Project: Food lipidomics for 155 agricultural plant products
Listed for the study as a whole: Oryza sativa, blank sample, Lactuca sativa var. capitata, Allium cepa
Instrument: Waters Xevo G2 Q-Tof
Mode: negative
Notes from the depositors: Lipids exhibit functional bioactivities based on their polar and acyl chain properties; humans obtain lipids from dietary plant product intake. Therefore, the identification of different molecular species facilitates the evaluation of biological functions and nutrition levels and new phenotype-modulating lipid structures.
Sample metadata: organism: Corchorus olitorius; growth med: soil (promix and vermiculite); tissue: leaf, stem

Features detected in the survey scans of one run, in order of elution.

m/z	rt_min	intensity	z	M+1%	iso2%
100.934	0.04	6.6e2	-	-	-
259.818	0.06	2.6e2	-	-	-
168.886	0.06	2.0e2	-	-	-
341.915	0.06	2.6e2	-	-	-
322.719	0.06	3.2e2	-	-	-
303.941	0.07	3.0e2	-	-	-
167.879	0.07	1.8e2	-	-	-
223.847	0.07	2.1e2	-	-	-
144.878	0.07	1.9e2	-	-	-
134.984	0.07	1.9e2	-	-	-
263.889	0.08	3.6e2	-	-	-
341.055	0.08	2.6e2	-	-	-
320.714	0.09	2.4e2	-	-	-
178.979	0.10	2.3e2	-	-	-
143.863	0.10	2.3e2	-	-	-
256.945	0.10	2.2e2	-	-	-
187.864	0.10	3.1e2	-	-	-
100.932	0.11	4.6e2	-	-	-
263.886	0.11	2.7e2	-	-	-
160.845	0.11	4.4e2	-	-	-
144.884	0.11	2.0e2	-	-	-
255.820	0.12	3.5e2	-	-	-
195.810	0.13	6.9e2	-	-	-
121.035	0.13	4.1e2	-	-	-
130.041	0.13	2.2e2	-	-	-
163.849	0.13	2.1e2	-	-	-
178.977	0.13	5.1e2	-	-	-
179.841	0.13	1.9e2	-	-	-
261.890	0.14	4.8e2	-	-	-
322.713	0.14	3.1e2	-	-	-
263.890	0.14	2.2e2	-	-	-
339.912	0.14	1.9e2	-	-	-
136.051	0.14	2.3e2	-	-	-
259.820	0.14	2.1e2	-	-	-
160.841	0.15	4.0e2	-	-	-
303.939	0.15	3.5e2	-	-	-
141.868	0.15	2.5e2	-	-	-
206.973	0.15	2.1e2	-	-	-
257.818	0.16	5.5e2	-	-	-
341.910	0.16	2.8e2	-	-	-
106.041	0.16	2.5e2	-	-	-
320.711	0.16	4.3e2	-	-	-
222.835	0.17	3.8e2	-	-	-
137.011	0.17	3.3e2	-	-	-
100.934	0.18	4.6e2	-	-	-
195.809	0.18	6.3e2	-	-	-
187.861	0.19	4.3e2	-	-	-
195.813	0.19	6.8e2	-	-	-
162.840	0.19	3.6e2	-	-	-
125.873	0.19	2.6e2	-	-	-
243.900	0.19	3.4e2	-	-	-
162.836	0.19	3.0e2	-	-	-
134.035	0.20	2.2e2	-	-	-
339.917	0.20	2.1e2	-	-	-
261.892	0.20	4.2e2	-	-	-
199.806	0.21	3.3e2	-	-	-
144.882	0.21	2.9e2	-	-	-
107.024	0.21	2.1e2	-	-	-
169.874	0.23	3.6e2	-	-	-
865.200	0.23	4.0e2	-	-	-
146.969	0.23	3.2e2	-	-	-
129.977	0.23	2.6e2	-	-	-
145.947	0.24	5.4e2	-	-	-
121.038	0.24	2.8e2	-	-	-
179.056	0.24	6.2e2	-	-	-
519.193	0.24	3.0e2	-	-	-
158.977	0.26	6.8e2	-	-	-
219.048	0.26	6.1e2	-	-	-
373.035	0.26	5.2e2	-	-	-
114.990	0.26	4.0e2	-	-	-
511.090	0.26	3.0e2	-	-	-
462.078	0.26	3.0e2	-	-	-
137.008	0.26	2.8e2	-	-	-
924.317	0.26	1.9e2	-	-	-
448.095	0.27	6.5e2	-	-	-
463.210	0.27	6.0e2	-	-	-
551.197	0.27	2.0e2	-	-	-
115.005	0.29	3.7e2	-	-	-
510.225	0.29	1.9e2	-	-	-
433.073	0.31	6.3e2	1	24	-
179.033	0.31	5.1e2	-	-	-
137.024	0.31	3.9e2	-	-	-
136.047	0.31	2.3e2	-	-	-
331.177	0.34	6.8e2	-	-	-
577.133	0.34	5.6e2	-	-	-
191.056	0.34	2.5e2	-	-	-
575.114	0.34	1.9e2	-	-	-
513.110	0.35	5.4e2	-	-	-
210.949	0.35	2.2e2	-	-	-
513.104	0.36	5.4e2	-	-	-
509.227	0.36	4.0e2	-	-	-
447.223	0.36	2.0e2	-	-	-
578.138	0.37	2.6e2	-	-	-
127.049	0.37	2.2e2	-	-	-
378.191	0.37	3.1e2	-	-	-
587.952	0.37	2.1e2	-	-	-
447.088	0.38	6.0e2	-	-	-
367.149	0.38	2.8e2	-	-	-
221.844	0.38	2.6e2	-	-	-
107.024	0.38	2.4e2	-	-	-
137.007	0.38	2.3e2	-	-	-
333.178	0.38	2.4e2	-	-	-
697.230	0.39	1.9e2	-	-	-
516.128	0.39	2.8e2	-	-	-
299.005	0.39	2.6e2	-	-	-
322.714	0.39	2.4e2	-	-	-
423.222	0.39	1.9e2	-	-	-
320.718	0.39	3.1e2	-	-	-
252.995	0.40	1.9e2	-	-	-
134.865	0.41	7.3e2	-	-	-
132.868	0.41	3.7e2	-	-	-
134.991	0.41	2.2e2	-	-	-
182.918	0.41	4.6e2	-	-	-
134.986	0.42	2.6e2	-	-	-
210.951	0.42	5.2e2	-	-	-
180.896	0.42	2.6e2	-	-	-
511.085	0.42	2.0e2	-	-	-
213.146	0.42	6.9e2	-	-	-
210.945	0.43	4.8e2	-	-	-
728.239	0.43	2.3e2	-	-	-
160.844	0.44	1.9e2	-	-	-
206.971	0.45	4.1e2	-	-	-
187.860	0.45	3.9e2	-	-	-
322.712	0.46	4.2e2	-	-	-
132.865	0.46	3.0e2	-	-	-
256.956	0.47	2.5e2	-	-	-
464.092	0.47	1.9e2	-	-	-
351.068	0.48	2.7e2	-	-	-
320.717	0.48	2.5e2	-	-	-
195.809	0.49	3.8e2	-	-	-
125.871	0.49	3.7e2	-	-	-
338.015	0.49	1.9e2	-	-	-
160.837	0.50	3.8e2	-	-	-
255.821	0.51	5.3e2	-	-	-
210.949	0.51	5.3e2	-	-	-
513.102	0.51	3.8e2	-	-	-
191.055	0.51	2.6e2	-	-	-
136.052	0.52	2.8e2	-	-	-
134.867	0.53	2.1e2	-	-	-
109.038	0.53	5.1e2	-	-	-
255.828	0.53	3.0e2	-	-	-
178.977	0.53	2.4e2	-	-	-
132.869	0.53	2.2e2	-	-	-
322.717	0.53	2.9e2	-	-	-
187.855	0.53	2.8e2	-	-	-
243.897	0.55	3.2e2	-	-	-
515.117	0.55	4.5e2	-	-	-
158.976	0.55	3.6e2	-	-	-
137.007	0.55	2.7e2	-	-	-
107.024	0.55	2.6e2	-	-	-
195.812	0.55	3.3e2	-	-	-
322.711	0.56	3.5e2	-	-	-
146.963	0.56	3.6e2	-	-	-
144.882	0.57	2.5e2	-	-	-
257.820	0.57	6.2e2	-	-	-
206.971	0.57	2.7e2	-	-	-
144.924	0.57	2.4e2	-	-	-
197.807	0.58	5.1e2	-	-	-
320.717	0.58	5.4e2	-	-	-
511.085	0.58	4.2e2	-	-	-
463.086	0.58	6.2e2	-	-	-
144.878	0.58	3.5e2	-	-	-
649.208	0.58	3.4e2	-	-	-
353.086	0.59	4.3e2	-	-	-
189.860	0.59	1.9e2	-	-	-
210.946	0.59	3.4e2	-	-	-
633.330	0.59	3.3e2	-	-	-
178.975	0.60	2.4e2	-	-	-
514.109	0.60	2.2e2	-	-	-
223.841	0.60	1.9e2	-	-	-
515.122	0.61	3.1e2	-	-	-
341.046	0.61	2.3e2	-	-	-
263.885	0.61	2.8e2	-	-	-
353.094	0.61	2.6e2	-	-	-
255.824	0.61	5.6e2	-	-	-
259.815	0.62	3.0e2	-	-	-
199.805	0.62	2.9e2	-	-	-
322.716	0.62	2.8e2	-	-	-
134.988	0.63	2.8e2	-	-	-
320.710	0.63	2.4e2	-	-	-
633.321	0.64	2.5e2	-	-	-
299.866	0.64	2.1e2	-	-	-
160.839	0.64	4.7e2	-	-	-
303.940	0.65	2.4e2	-	-	-
649.220	0.65	2.2e2	-	-	-
206.975	0.65	2.0e2	-	-	-
259.806	0.67	3.1e2	-	-	-
134.038	0.67	2.9e2	-	-	-
107.024	0.67	2.3e2	-	-	-
197.808	0.67	7.6e2	-	-	-
633.331	0.67	3.8e2	-	-	-
144.883	0.68	2.9e2	-	-	-
261.896	0.68	3.0e2	-	-	-
353.091	0.68	2.4e2	-	-	-
341.911	0.68	2.0e2	-	-	-
158.973	0.69	2.8e2	-	-	-
137.010	0.69	2.7e2	-	-	-
256.961	0.69	2.5e2	-	-	-
132.868	0.69	2.2e2	-	-	-
303.942	0.70	3.0e2	-	-	-
